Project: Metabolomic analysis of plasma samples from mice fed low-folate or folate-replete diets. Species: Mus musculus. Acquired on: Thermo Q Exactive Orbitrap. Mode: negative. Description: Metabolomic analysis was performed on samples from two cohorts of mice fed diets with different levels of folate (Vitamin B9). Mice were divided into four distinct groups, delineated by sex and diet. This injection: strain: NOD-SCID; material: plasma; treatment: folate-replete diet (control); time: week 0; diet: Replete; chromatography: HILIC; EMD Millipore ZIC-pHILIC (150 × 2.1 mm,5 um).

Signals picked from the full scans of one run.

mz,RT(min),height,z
89.025,0.09,4.0e5,-
94.981,0.15,3.3e6,-
172.958,0.15,5.4e5,-
172.958,0.27,5.8e5,-
94.981,0.29,3.4e6,-
172.958,0.35,5.5e5,-
94.981,0.39,3.5e6,-
143.108,0.41,4.2e5,-
89.025,0.53,4.0e5,-
94.981,0.69,3.5e6,-
172.958,0.81,6.1e5,-
94.981,1.00,3.3e6,-
172.958,1.02,6.3e5,-
172.958,1.20,6.3e5,-
94.981,1.30,3.5e6,-
139.007,1.40,4.6e5,-
172.958,1.42,6.5e5,-
94.981,1.48,3.6e6,-
465.306,1.52,1.0e6,1
296.086,1.52,5.3e5,2
885.557,1.54,8.3e6,1
857.526,1.54,2.6e6,1
833.524,1.54,1.1e6,1
861.557,1.54,9.7e5,1
883.541,1.54,7.6e5,1
909.556,1.54,4.5e5,1
98.398,1.54,4.0e5,-
654.306,1.56,1.3e6,1
945.363,1.56,8.5e5,1
484.307,1.56,7.7e5,1
282.281,1.58,4.0e5,-
284.260,1.58,4.0e5,1
312.292,1.60,9.6e5,1
842.563,1.61,3.9e6,-
844.578,1.61,2.6e6,1
870.594,1.61,1.5e6,1
840.548,1.61,7.2e5,-
762.515,1.61,6.6e5,1
671.469,1.61,4.9e5,-
866.563,1.63,4.6e6,1
894.593,1.63,1.2e6,1
339.201,1.63,7.4e5,-
355.265,1.63,7.2e5,-
756.560,1.63,5.1e5,1
697.486,1.63,5.1e5,-
818.561,1.65,1.3e7,1
329.249,1.65,3.8e6,1
94.981,1.65,3.5e6,-
309.281,1.65,2.1e6,1
325.185,1.65,1.6e6,1
311.296,1.65,5.8e5,-
816.545,1.65,4.3e5,1
281.233,1.65,4.3e5,-
843.566,1.67,2.0e6,-
265.148,1.67,1.5e6,1
848.603,1.67,8.8e5,-
331.265,1.67,8.4e5,1
90.954,1.67,6.7e5,-
327.234,1.69,2.6e7,1
283.265,1.69,2.2e7,1
298.944,1.69,1.9e6,-
311.169,1.69,1.8e6,1
307.265,1.69,1.6e6,1
763.567,1.69,4.9e5,-
698.491,1.69,4.3e5,-
279.234,1.71,1.4e8,1
281.249,1.71,7.9e7,1
303.234,1.71,1.0e7,1
374.246,1.71,7.6e6,1
301.218,1.71,5.4e6,1
846.594,1.71,5.0e6,-
305.249,1.71,3.6e6,1
820.573,1.71,3.2e6,1
267.233,1.71,1.3e6,1
255.234,1.73,1.2e8,1
277.218,1.73,1.9e7,1
269.249,1.73,1.6e6,1
295.229,1.73,1.2e6,1
275.202,1.73,1.1e6,1
297.154,1.73,7.7e5,-
386.256,1.73,6.8e5,-
470.350,1.73,5.4e5,1
253.218,1.75,2.4e7,1
344.155,1.75,1.1e7,1
241.218,1.75,1.7e6,1
251.202,1.75,1.1e6,1
265.158,1.75,1.0e6,1
279.250,1.75,1.0e6,-
335.060,1.75,9.2e5,1
248.081,1.75,5.3e5,-
123.902,1.75,4.8e5,-
294.245,1.75,4.4e5,-
227.202,1.77,1.2e7,1
847.598,1.77,2.3e6,-
297.244,1.77,2.1e6,1
237.187,1.77,2.0e6,1
235.171,1.77,8.9e5,1
299.260,1.77,7.2e5,1
255.245,1.77,6.9e5,-
279.246,1.77,6.6e5,-
484.366,1.77,6.5e5,-
630.340,1.77,4.7e5,-
237.150,1.79,6.9e6,1
280.265,1.79,3.1e6,-
480.311,1.79,1.7e6,1
225.187,1.79,1.5e6,1
278.250,1.79,1.2e6,-
293.176,1.79,1.0e6,1
294.172,1.79,9.2e5,1
463.284,1.79,6.7e5,-
253.181,1.79,5.8e5,-
249.186,1.79,4.7e5,-
342.230,1.81,3.8e6,1
199.171,1.81,2.7e6,1
524.279,1.81,2.3e6,-
296.260,1.81,2.1e6,1
291.125,1.81,1.4e6,-
271.229,1.81,1.2e6,-
223.171,1.81,8.8e5,-
213.187,1.81,6.6e5,-
310.239,1.81,5.2e5,-
241.182,1.81,4.1e5,-
293.213,1.81,3.9e5,-
314.271,1.82,3.5e6,1
315.255,1.82,1.8e6,1
312.255,1.82,1.7e6,1
385.224,1.82,1.1e6,1
481.237,1.82,7.2e5,1
269.213,1.82,7.0e5,-
223.135,1.82,6.7e5,-
239.166,1.82,6.2e5,-
311.224,1.82,5.6e5,-
437.269,1.84,2.6e6,1
586.365,1.84,8.2e5,-
522.358,1.84,4.7e5,1
209.119,1.84,4.5e5,-
584.359,1.86,1.1e7,-
582.344,1.86,5.4e6,1
628.329,1.86,4.9e6,1
604.328,1.86,4.5e6,1
94.981,1.86,3.3e6,-
476.279,1.86,1.8e6,-
606.344,1.86,1.5e6,1
185.155,1.86,1.4e6,1
313.239,1.86,1.4e6,1
500.279,1.86,1.3e6,-
266.140,1.86,9.7e5,-
518.326,1.86,9.7e5,1
358.225,1.86,8.4e5,1
457.237,1.86,7.8e5,1
340.214,1.86,7.0e5,1
602.312,1.86,6.6e5,1
328.214,1.86,6.0e5,-
221.086,1.86,4.3e5,-
619.293,1.86,4.1e5,-
170.119,1.86,4.0e5,-
435.253,1.88,3.0e6,-
452.279,1.88,2.3e6,-
314.198,1.88,8.6e5,1
525.283,1.88,7.3e5,-
251.130,1.88,5.2e5,-
356.209,1.88,5.1e5,1
570.344,1.88,5.0e5,1
495.330,1.88,4.2e5,-
281.268,1.88,3.9e5,-
580.328,1.90,2.3e7,1
253.145,1.90,1.1e6,1
331.250,1.90,9.6e5,1
464.278,1.90,6.3e5,1
326.235,1.90,6.2e5,-
371.209,1.90,5.4e5,1
556.328,1.92,3.1e7,1
433.237,1.92,5.5e6,1
585.362,1.92,3.5e6,-
329.234,1.92,1.0e6,1
169.124,1.92,9.7e5,-
226.146,1.92,6.3e5,-
185.119,1.92,5.6e5,-
286.239,1.92,5.3e5,-
152.996,1.92,4.9e5,-
501.283,1.92,4.0e5,-
468.251,1.92,4.0e5,-
157.124,1.94,1.5e7,1
409.237,1.94,8.0e6,1
494.326,1.94,1.5e6,-
459.253,1.94,1.5e6,-
165.041,1.94,1.3e6,-
460.259,1.94,9.0e5,-
554.313,1.94,6.7e5,1
268.065,1.94,6.3e5,-
270.208,1.94,5.9e5,-
453.283,1.94,5.3e5,1
478.296,1.94,5.0e5,1
171.140,1.96,9.4e6,1
330.266,1.96,1.3e6,1
436.256,1.96,7.3e5,-
349.003,1.96,7.2e5,1
167.108,1.96,6.4e5,-
477.283,1.96,5.3e5,-
321.045,1.98,2.1e7,1
